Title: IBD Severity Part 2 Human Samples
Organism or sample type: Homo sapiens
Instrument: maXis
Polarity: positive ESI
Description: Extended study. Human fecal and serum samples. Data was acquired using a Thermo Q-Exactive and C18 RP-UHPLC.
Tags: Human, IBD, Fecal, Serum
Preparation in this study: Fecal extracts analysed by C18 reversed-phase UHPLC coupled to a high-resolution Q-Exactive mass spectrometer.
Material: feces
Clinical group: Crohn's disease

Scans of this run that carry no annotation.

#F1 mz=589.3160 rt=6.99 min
vs > 70 %:
299.139
s 30–70 %:
180.102
m 10–30 %:
300.143, 303.171, 464.218
w ≤ 10 %:
89.061, 124.076, 181.104, 297.130

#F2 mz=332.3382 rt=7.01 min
vs > 70 %:
91.055
s 30–70 %:
240.269
w ≤ 10 %:
92.057, 241.274

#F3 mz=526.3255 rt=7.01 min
vs > 70 %:
184.073, 341.306
m 10–30 %:
155.012, 173.020, 342.308
w ≤ 10 %:
85.102, 86.095, 97.100, 98.984, 106.050, 109.101, 125.000, 185.079, 354.302

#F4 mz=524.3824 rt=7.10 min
vs > 70 %:
184.074
m 10–30 %:
104.107, 341.304
w ≤ 10 %:
86.098, 125.000, 185.076

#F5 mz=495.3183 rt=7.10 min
vs > 70 %:
155.010
s 30–70 %:
98.984
m 10–30 %:
229.047
w ≤ 10 %:
107.088, 156.013, 173.021

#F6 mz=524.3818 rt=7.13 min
vs > 70 %:
184.073
m 10–30 %:
104.107
w ≤ 10 %:
86.095, 124.999, 185.076, 341.305

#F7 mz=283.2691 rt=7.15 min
vs > 70 %:
69.071, 93.070
s 30–70 %:
79.054, 81.070, 83.086, 91.054, 95.085, 97.065, 107.086, 135.116
m 10–30 %:
67.053, 77.039, 96.089, 97.102, 109.101, 111.082, 121.101, 149.132, 153.127
w ≤ 10 %:
57.072, 73.063, 80.059, 82.071, 83.047, 94.074, 105.043, 105.069, 111.113, 112.990, 119.086, 125.094, 163.148, 231.093

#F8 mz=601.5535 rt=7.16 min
vs > 70 %:
265.253, 283.264
s 30–70 %:
247.242
m 10–30 %:
95.086, 121.101, 135.116, 139.112, 149.133, 153.124, 157.123, 163.149, 167.141, 171.137, 177.164, 181.158, 195.175, 199.170, 248.244, 266.259, 284.265
w ≤ 10 %:
83.084, 97.100, 111.080, 115.076, 123.115, 125.096, 133.085, 143.108, 151.144, 185.152, 191.180, 205.198, 213.185, 227.199, 241.217, 313.156

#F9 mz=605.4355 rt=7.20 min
vs > 70 %:
144.076
s 30–70 %:
121.099, 139.149, 153.127, 166.089, 254.140, 266.251, 570.325

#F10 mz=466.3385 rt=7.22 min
vs > 70 %:
294.315
m 10–30 %:
295.319, 312.329
w ≤ 10 %:
155.013, 313.327, 392.291

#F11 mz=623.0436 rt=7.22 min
vs > 70 %:
540.005
s 30–70 %:
477.988, 558.016
m 10–30 %:
393.969, 415.973, 455.986, 475.996, 541.008
w ≤ 10 %:
331.951, 333.955, 351.959, 413.978, 457.984

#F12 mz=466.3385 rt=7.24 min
vs > 70 %:
294.317
m 10–30 %:
295.321, 312.326
w ≤ 10 %:
133.085, 392.292, 448.320

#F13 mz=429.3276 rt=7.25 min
vs > 70 %:
339.219
s 30–70 %:
119.084, 165.086, 205.121, 271.207, 321.209, 324.320, 340.229, 384.319

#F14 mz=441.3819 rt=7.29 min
vs > 70 %:
95.085, 107.085, 121.101, 161.133, 163.148, 229.196
s 30–70 %:
81.069, 105.069, 109.101, 119.085, 123.116, 133.101, 135.117, 147.118, 149.133, 159.117, 173.132, 175.147, 189.164, 201.164, 203.179, 215.180
m 10–30 %:
93.069, 111.080, 137.132, 145.101, 162.135, 177.164, 187.148, 191.179, 213.163, 217.196, 219.173, 247.206, 257.225, 423.366

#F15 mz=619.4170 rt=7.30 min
vs > 70 %:
540.006
s 30–70 %:
477.989
m 10–30 %:
393.973, 415.975, 455.991, 475.994, 541.013, 558.017
w ≤ 10 %:
133.085, 287.952, 289.942, 331.955, 351.960, 413.977, 457.985

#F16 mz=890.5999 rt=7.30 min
vs > 70 %:
462.269
s 30–70 %:
463.271
m 10–30 %:
337.250, 480.275, 818.539, 836.551
w ≤ 10 %:
437.201, 464.270, 481.278, 482.279, 498.289, 819.544, 820.517, 836.599, 837.546, 854.561, 873.580

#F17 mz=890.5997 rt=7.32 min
vs > 70 %:
462.266
m 10–30 %:
337.256, 463.274, 480.281, 836.568
w ≤ 10 %:
71.086, 338.259, 437.202, 464.262, 481.281, 498.280, 818.538, 819.545, 820.541, 854.572, 855.565

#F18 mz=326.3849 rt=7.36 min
vs > 70 %:
186.222
m 10–30 %:
184.205, 187.220
w ≤ 10 %:
188.231

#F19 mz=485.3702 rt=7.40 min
vs > 70 %:
80.947, 90.975, 95.085, 99.988, 155.009, 187.036, 320.329, 481.367, 482.370
s 30–70 %:
81.070, 97.101, 133.103, 135.120, 139.110, 159.123, 163.034, 165.094, 175.149, 188.922, 207.056, 214.912, 229.050, 242.935, 247.113, 247.209, 287.291, 290.913, 321.282, 338.338, 353.234, 355.219, 395.250, 459.201, 483.258, 483.327, 483.388

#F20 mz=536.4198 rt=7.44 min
vs > 70 %:
104.107
s 30–70 %:
184.073
m 10–30 %:
86.097, 105.109, 124.998
w ≤ 10 %:
194.940, 198.997, 240.099

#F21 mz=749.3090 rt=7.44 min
vs > 70 %:
578.155
s 30–70 %:
377.135, 395.146, 548.274, 579.160
m 10–30 %:
193.113, 225.014, 378.143, 396.151, 482.881, 547.270, 549.280, 580.162, 608.440, 722.981

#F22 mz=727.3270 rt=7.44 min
vs > 70 %:
203.033
s 30–70 %:
153.127
m 10–30 %:
135.117
w ≤ 10 %:
136.121, 204.036, 215.039, 216.924, 590.580

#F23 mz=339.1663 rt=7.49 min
vs > 70 %:
203.035
s 30–70 %:
147.043
m 10–30 %:
131.049, 204.039
w ≤ 10 %:
81.069, 148.046, 159.045, 175.038

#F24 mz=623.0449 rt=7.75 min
vs > 70 %:
540.008
s 30–70 %:
477.990, 558.016
m 10–30 %:
331.956, 393.969, 415.974, 455.987, 475.993, 541.007
w ≤ 10 %:
125.992, 291.941, 351.957, 353.956, 395.961, 413.978, 457.984, 478.983

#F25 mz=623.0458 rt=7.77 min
vs > 70 %:
540.006
s 30–70 %:
477.989
m 10–30 %:
331.953, 393.970, 455.986, 475.996, 541.006, 558.017
w ≤ 10 %:
289.945, 351.961, 353.962, 395.967, 413.980, 415.969, 559.013

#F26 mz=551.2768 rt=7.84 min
vs > 70 %:
131.070, 523.268
s 30–70 %:
495.277, 524.273
m 10–30 %:
267.061, 496.283, 533.241
w ≤ 10 %:
163.076, 184.075, 423.280, 435.229, 451.234, 505.257, 521.258

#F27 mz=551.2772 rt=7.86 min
vs > 70 %:
131.070, 523.273
s 30–70 %:
495.283, 524.276
m 10–30 %:
155.010, 435.225, 496.282, 533.258
w ≤ 10 %:
98.979, 237.105, 422.246, 478.232, 511.047, 549.253

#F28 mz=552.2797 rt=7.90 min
vs > 70 %:
131.070
m 10–30 %:
211.031, 267.056, 451.347, 523.262, 549.250, 550.264, 550.620

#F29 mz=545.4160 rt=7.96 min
vs > 70 %:
188.112
s 30–70 %:
176.991, 408.870, 501.330

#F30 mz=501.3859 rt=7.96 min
vs > 70 %:
499.343

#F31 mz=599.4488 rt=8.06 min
vs > 70 %:
337.206
s 30–70 %:
319.194
m 10–30 %:
320.198, 338.209, 355.216

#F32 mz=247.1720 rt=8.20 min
vs > 70 %:
124.087
m 10–30 %:
125.091, 148.089
w ≤ 10 %:
83.063, 165.113, 203.144

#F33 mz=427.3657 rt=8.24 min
vs > 70 %:
165.091
m 10–30 %:
69.070, 97.100, 149.096, 166.095, 177.092
w ≤ 10 %:
80.947, 83.085, 95.084, 107.084, 131.084, 135.083, 137.100, 143.087, 163.075, 163.112, 173.094, 173.134, 175.110, 189.094, 191.107, 205.122, 219.140, 259.173, 312.832, 394.309

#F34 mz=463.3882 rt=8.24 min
vs > 70 %:
165.091
m 10–30 %:
166.094, 191.107, 205.125, 427.354
w ≤ 10 %:
69.070, 83.087, 95.086, 121.102, 149.098, 177.089, 178.093, 203.104, 219.138, 225.047, 231.140, 275.202, 345.277, 428.358

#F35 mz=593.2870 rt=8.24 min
vs > 70 %:
533.258, 534.263
m 10–30 %:
507.246, 578.263

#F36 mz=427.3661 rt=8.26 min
vs > 70 %:
165.091
m 10–30 %:
83.085, 137.098, 149.096, 163.113, 177.092, 191.110, 205.126
w ≤ 10 %:
69.072, 95.082, 121.105, 145.102, 161.092, 166.098, 183.119, 187.111, 189.092, 189.128, 219.136, 231.142, 237.110

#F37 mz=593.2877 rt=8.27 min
vs > 70 %:
533.258, 535.276
m 10–30 %:
80.950, 235.793, 436.251, 461.231, 463.251, 519.302, 534.256, 536.278, 537.299, 566.248, 568.312, 591.259, 591.318

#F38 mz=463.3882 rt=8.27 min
vs > 70 %:
165.090
m 10–30 %:
149.096, 163.111, 177.091, 189.092, 191.108, 203.107, 205.124
w ≤ 10 %:
69.069, 83.084, 95.086, 97.102, 166.095, 177.130, 191.143, 203.144, 217.117, 219.138, 225.053, 231.139, 245.152, 427.362, 428.360

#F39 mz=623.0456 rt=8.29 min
vs > 70 %:
540.008
s 30–70 %:
477.989, 558.017
m 10–30 %:
393.967, 413.976, 415.972, 455.989, 475.995, 541.010
w ≤ 10 %:
125.993, 289.945, 331.951, 351.961, 353.963, 373.971, 416.953, 457.990, 559.022

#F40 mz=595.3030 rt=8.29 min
vs > 70 %:
593.277
m 10–30 %:
533.266, 534.256, 535.267
w ≤ 10 %:
431.193, 572.331, 581.265
